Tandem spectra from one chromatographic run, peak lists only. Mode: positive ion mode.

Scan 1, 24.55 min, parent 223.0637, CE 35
207.0623; 100
208.9772; 7

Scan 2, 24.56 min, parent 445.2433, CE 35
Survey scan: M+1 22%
244.2341; 5
307.9709; 5
315.1844; 4
341.1291; 14
341.9614; 10
346.1345; 4
354.7659; 12
363.0169; 10
371.9106; 8
385.1548; 6
392.2692; 5
401.2615; 13
408.2379; 4
412.0385; 4
413.1654; 8
418.3465; 7
427.0770; 36
428.8275; 100
429.9126; 16
431.0479; 7

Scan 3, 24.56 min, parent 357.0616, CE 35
325.0620; 10
339.0730; 100
341.0414; 13

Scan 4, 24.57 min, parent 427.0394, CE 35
265.1603; 5
278.1552; 15
362.7086; 5
383.0094; 5
395.0013; 7
396.2100; 4
408.3920; 4
409.2180; 10
410.9562; 100
412.1084; 10

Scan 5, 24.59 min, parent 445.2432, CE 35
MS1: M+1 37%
276.2641; 4
340.3953; 7
341.0499; 10
349.2844; 5
353.2609; 5
355.2088; 9
357.0392; 5
363.9077; 8
396.9171; 8
401.1166; 8
412.9930; 11
417.2080; 8
427.1619; 20
428.9717; 100
430.1872; 16
431.1263; 12
441.4434; 6

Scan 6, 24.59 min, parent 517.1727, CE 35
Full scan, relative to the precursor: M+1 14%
412.9750; 5
431.1714; 12
473.0955; 100

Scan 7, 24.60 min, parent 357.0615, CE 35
325.0709; 11
339.0537; 100
340.9435; 14

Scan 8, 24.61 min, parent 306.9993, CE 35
261.1513; 5
265.8792; 100

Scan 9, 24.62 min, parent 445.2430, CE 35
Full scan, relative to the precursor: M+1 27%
249.1082; 5
341.1642; 17
344.2429; 7
354.8683; 6
358.8475; 7
373.1820; 4
385.6531; 6
398.9004; 6
401.2559; 5
402.2152; 9
403.4249; 9
413.0637; 10
417.0497; 16
427.3058; 15
428.8879; 100
429.8257; 14

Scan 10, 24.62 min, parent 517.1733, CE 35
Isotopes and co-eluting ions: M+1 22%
413.0438; 5
431.0889; 13
473.0897; 100

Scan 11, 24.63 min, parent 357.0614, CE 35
325.1545; 11
339.0674; 100
341.0679; 13

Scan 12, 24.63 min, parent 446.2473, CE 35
189.1200; 4
297.8652; 11
313.3141; 5
324.9958; 17
342.1037; 15
346.4164; 10
354.1532; 7
356.2600; 19
360.1785; 8
367.2220; 8
371.1852; 6
382.7343; 6
399.0867; 10
401.2266; 9
402.2334; 4
403.1778; 4
405.2061; 15
414.9877; 7
416.9801; 4
418.2530; 18
427.3940; 4
428.1723; 71
429.8843; 100
431.0936; 15

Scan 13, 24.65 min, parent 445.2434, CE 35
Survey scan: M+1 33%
341.1098; 7
359.3195; 4
364.1636; 13
380.1734; 5
390.7778; 8
399.1256; 4
401.3048; 8
419.0603; 6
427.1195; 33
428.9635; 100
429.8582; 4
431.1986; 12

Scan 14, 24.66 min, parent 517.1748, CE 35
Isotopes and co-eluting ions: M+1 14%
412.9567; 5
431.1226; 14
473.1188; 100

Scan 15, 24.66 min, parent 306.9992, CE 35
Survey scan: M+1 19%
261.1092; 5
265.9229; 100
289.0921; 5

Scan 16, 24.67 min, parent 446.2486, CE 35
131.0484; 6
146.1927; 6
200.2315; 9
280.0829; 9
282.0170; 10
299.0748; 9
332.1375; 26
342.0744; 6
356.0048; 75
359.2361; 8
360.3700; 11
370.2989; 14
374.2515; 8
376.0022; 20
392.6862; 6
400.1600; 11
402.4511; 48
409.1554; 13
410.3775; 14
413.3471; 40
416.1180; 13
417.9416; 8
419.2393; 20
427.8456; 100
428.8785; 19
430.0562; 86
431.1560; 14
432.4778; 9

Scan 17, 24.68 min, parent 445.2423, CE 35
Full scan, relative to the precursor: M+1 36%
262.9971; 4
282.6916; 4
318.2732; 7
340.9660; 12
394.1989; 5
398.9743; 8
401.1785; 6
407.7729; 5
413.8617; 10
417.1939; 4
426.5195; 5
427.2014; 21
428.9605; 100
430.1132; 9

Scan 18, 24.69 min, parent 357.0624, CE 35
325.0650; 11
339.0539; 100
340.9779; 14

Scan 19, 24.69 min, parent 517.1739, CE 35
413.1182; 7
431.1506; 20
473.1605; 100

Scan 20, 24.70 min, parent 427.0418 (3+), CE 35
260.9745; 13
263.2006; 6
264.2109; 15
265.2011; 6
278.1844; 16
283.2344; 4
353.8540; 4
381.1793; 4
383.0061; 5
395.1220; 4
409.2605; 10
410.4713; 16
411.0837; 100
412.0408; 13
413.1473; 5

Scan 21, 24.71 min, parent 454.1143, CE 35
179.0945; 9
202.1130; 8
219.0918; 100
251.0589; 11
308.1190; 10
324.9142; 39
348.0587; 57
379.0010; 8
380.1364; 6

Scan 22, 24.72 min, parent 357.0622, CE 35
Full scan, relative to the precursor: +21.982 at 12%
325.1097; 10
339.0323; 100
340.9494; 15

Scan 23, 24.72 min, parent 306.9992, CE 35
261.1892; 5
266.0109; 100
289.1756; 7

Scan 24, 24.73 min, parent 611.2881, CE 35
195.0763; 16
196.1587; 6
236.1091; 6
365.1615; 7
366.2131; 11
368.2949; 7
369.2933; 11
397.2233; 43
398.2289; 100
399.2985; 18
436.1740; 8
437.1180; 13
448.2583; 53
449.2319; 98
450.2363; 20
578.2775; 34
579.3605; 10
593.2194; 5

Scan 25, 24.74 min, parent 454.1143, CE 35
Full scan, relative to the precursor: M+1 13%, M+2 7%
178.9941; 8
202.0976; 9
219.0994; 100
251.0725; 12
308.1210; 10
324.9871; 36
348.0652; 58
378.9105; 8
379.9968; 7

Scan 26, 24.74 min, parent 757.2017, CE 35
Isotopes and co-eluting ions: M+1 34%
287.1017; 83
309.1356; 25
390.3356; 13
449.1953; 18
471.4749; 14
473.2870; 14
475.2914; 13
496.5031; 15
516.1019; 29
517.2249; 41
559.1588; 100
559.7714; 16
585.5370; 30
593.7765; 16
594.5792; 34
595.1920; 14
595.7999; 14
613.5322; 21
637.1315; 21
656.4506; 16
661.9730; 18
712.1996; 21
712.9866; 15
730.9194; 23
733.5164; 14
738.6002; 75
739.4766; 67
740.3495; 18

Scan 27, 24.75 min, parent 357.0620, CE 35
325.0287; 10
339.0406; 100
340.9324; 14

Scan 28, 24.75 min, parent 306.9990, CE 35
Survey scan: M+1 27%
261.0926; 5
265.8838; 100
283.7927; 5

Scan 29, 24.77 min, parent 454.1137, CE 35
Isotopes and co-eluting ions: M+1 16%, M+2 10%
179.0397; 8
202.0379; 7
219.0768; 100
251.1120; 9
308.1544; 10
324.9145; 37
348.0991; 59
378.9311; 7
380.0564; 5

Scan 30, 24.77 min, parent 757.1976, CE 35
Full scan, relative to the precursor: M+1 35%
287.1953; 30
309.0894; 18
332.3923; 10
426.3782; 7
449.2592; 18
511.7692; 13
513.5842; 8
518.2483; 11
545.3042; 14
559.2099; 100
577.3151; 9
585.6812; 33
593.6494; 12
594.5377; 15
595.3596; 10
611.0472; 9
628.3301; 12
633.9030; 9
636.5952; 7
713.1643; 12
718.9428; 11
720.5115; 48
724.2631; 31
732.7357; 7
738.6048; 35
739.4243; 27
740.7160; 15
742.2073; 8

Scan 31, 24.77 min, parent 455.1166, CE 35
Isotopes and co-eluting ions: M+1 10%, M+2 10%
179.0950; 9
202.1012; 6
219.1000; 100
220.1902; 13
251.0553; 9
308.0950; 10
324.9091; 48
325.9392; 7
348.1268; 56
349.2099; 13
378.9923; 7
380.0602; 6

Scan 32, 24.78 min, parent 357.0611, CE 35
325.0197; 12
339.1078; 100
340.9749; 13

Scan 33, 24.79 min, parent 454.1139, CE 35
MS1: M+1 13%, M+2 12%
179.0790; 10
202.0468; 8
219.1193; 100
251.2283; 8
308.1478; 9
324.9446; 40
348.1022; 61
378.9763; 7
380.1314; 6

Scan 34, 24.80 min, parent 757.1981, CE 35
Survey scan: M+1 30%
287.0313; 94
291.1818; 14
309.0923; 60
328.9416; 36
353.0695; 12
358.6577; 12
367.2716; 23
431.1865; 14
449.1208; 15
473.2648; 17
513.9724; 21
559.1675; 43
560.0953; 23
578.7679; 17
580.2810; 12
585.4767; 100
594.1203; 30
595.4431; 46
634.9424; 19
641.7538; 13
655.8723; 20
657.7595; 24
682.4079; 43
692.5572; 24
700.3678; 13
713.3336; 14
716.3553; 14
739.3359; 46

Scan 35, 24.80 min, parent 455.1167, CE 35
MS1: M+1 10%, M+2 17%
179.0811; 10
202.0357; 9
203.1445; 4
219.1363; 100
220.1230; 52
251.0516; 12
252.1742; 7
308.0903; 10
309.1646; 6
324.9532; 35
326.0287; 30
348.1366; 43
349.1082; 53
378.9678; 4
380.0279; 10
381.0717; 6

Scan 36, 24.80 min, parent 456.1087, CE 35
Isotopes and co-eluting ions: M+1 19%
179.0316; 9
202.0888; 9
219.0750; 100
220.1097; 52
221.1417; 28
251.0362; 7
252.0593; 5
253.0110; 6
308.1470; 8
309.1249; 6
310.1953; 5
324.9639; 15
326.0286; 35
326.9583; 30
348.1215; 42
349.1533; 45
350.1198; 25
379.9991; 7
381.0401; 11
382.1128; 4

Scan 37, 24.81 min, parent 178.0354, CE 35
88.0945; 20
136.8874; 13
145.1248; 13
146.1277; 100
149.1080; 5
157.0079; 70
160.0395; 33
162.1768; 8
165.8394; 21
168.7966; 22

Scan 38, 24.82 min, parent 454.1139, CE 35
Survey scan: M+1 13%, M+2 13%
179.1450; 10
202.1377; 8
219.1341; 100
251.1484; 11
308.0724; 9
324.9284; 41
348.1200; 58
379.0110; 7
380.0810; 6

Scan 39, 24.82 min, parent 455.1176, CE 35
179.0602; 9
201.9866; 8
203.1107; 4
219.1161; 100
220.0913; 46
251.0514; 9
252.0805; 6
308.1735; 9
309.0985; 7
324.8641; 38
326.0329; 27
348.1239; 41
349.1505; 51
380.0684; 10
381.1936; 4

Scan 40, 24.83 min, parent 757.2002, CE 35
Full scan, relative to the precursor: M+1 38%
287.0683; 69
329.1275; 52
421.0907; 21
449.1534; 35
459.3086; 25
473.0728; 22
495.7617; 20
521.9623; 19
544.2605; 42
553.4517; 46
559.3643; 100
564.8512; 35
575.9416; 28
583.0070; 20
584.0289; 19
594.2218; 92
594.8287; 22
595.5346; 20
666.8267; 38
675.8896; 35
687.1539; 21
703.1996; 50
712.5339; 58
715.0804; 24
729.2256; 52
731.8690; 39
739.3934; 32
740.0975; 21

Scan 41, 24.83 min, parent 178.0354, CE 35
88.0850; 8
109.0149; 4
134.0575; 7
135.0993; 5
145.0551; 22
146.1347; 100
150.0312; 22
157.0793; 94
159.9225; 20
162.8233; 7
165.9986; 25

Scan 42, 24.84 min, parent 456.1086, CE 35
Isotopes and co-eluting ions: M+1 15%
179.0533; 8
202.1099; 7
219.1425; 100
220.1486; 34
221.1895; 34
251.1798; 8
252.2096; 6
253.1188; 5
308.1151; 7
310.1802; 5
324.9109; 11
325.9784; 30
326.9625; 32
348.1431; 38
349.1693; 39
350.1449; 26
380.0819; 7
381.1292; 11

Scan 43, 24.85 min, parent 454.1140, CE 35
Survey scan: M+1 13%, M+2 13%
179.1295; 8
202.1374; 8
219.1710; 100
251.1224; 11
308.1420; 10
324.9244; 36
348.1215; 53
378.9621; 7
380.0559; 5

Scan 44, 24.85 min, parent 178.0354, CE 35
88.1194; 5
121.0672; 12
122.0611; 4
146.0634; 93
149.0871; 4
150.1905; 13
156.9869; 100
160.1254; 18
161.8529; 7
162.9412; 6
170.1339; 6

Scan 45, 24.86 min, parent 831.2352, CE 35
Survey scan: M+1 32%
386.2033; 18
474.3723; 21
501.9819; 27
511.0887; 19
516.9490; 19
552.8842; 31
557.0787; 45
588.7752; 26
641.8943; 54
651.1833; 78
668.3249; 47
669.1838; 100
680.5385; 22
690.1325; 39
723.3672; 22
730.6491; 34
755.0622; 23
758.0641; 24
784.7668; 18
786.7084; 21
795.3311; 35
799.4405; 28
800.7560; 42
804.8004; 28
810.4127; 19
811.4966; 46
812.6179; 55
813.5178; 32

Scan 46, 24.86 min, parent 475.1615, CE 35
227.2237; 7
289.0765; 29
321.0878; 11
331.2311; 9
339.0981; 5
389.2296; 5
401.9655; 4
415.0178; 100
429.1982; 5
431.1366; 10
442.5308; 9
457.1339; 10

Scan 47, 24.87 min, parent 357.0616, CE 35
325.0107; 11
339.0566; 100
340.9588; 14

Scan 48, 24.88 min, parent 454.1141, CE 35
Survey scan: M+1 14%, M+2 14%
179.1558; 9
202.0896; 7
219.0771; 100
251.1147; 9
308.0629; 10
324.8925; 38
348.1196; 58
378.9580; 7
380.1991; 5

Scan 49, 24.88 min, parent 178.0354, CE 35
91.0140; 5
121.1412; 5
137.1247; 13
146.1649; 100
150.1654; 10
157.1630; 59
159.9553; 33
168.8228; 32

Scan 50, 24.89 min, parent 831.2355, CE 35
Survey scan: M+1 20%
307.2716; 29
365.2437; 22
382.8840; 29
395.1930; 54
416.9244; 33
444.5001; 32
553.8730; 41
580.2369; 25
583.6153; 39
587.3285; 22
589.2474; 27
595.1157; 30
622.8646; 42
655.2263; 67
668.5190; 50
682.1871; 22
683.1819; 36
739.8478; 53
749.3995; 30
779.7696; 22
798.5900; 26
806.0667; 32
811.2216; 25
812.2166; 100
813.2087; 76
814.2532; 23
818.9250; 22
822.0413; 25

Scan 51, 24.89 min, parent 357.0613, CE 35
325.0203; 10
339.0524; 100
340.9680; 15

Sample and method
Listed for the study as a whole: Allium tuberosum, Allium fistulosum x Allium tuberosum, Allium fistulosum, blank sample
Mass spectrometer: LTQ-FT (Thermo Fisher Scientific)
This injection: organism: Allium fistulosum x Allium tuberosum; cultivar: Nakamidori; tissue: leaf
Data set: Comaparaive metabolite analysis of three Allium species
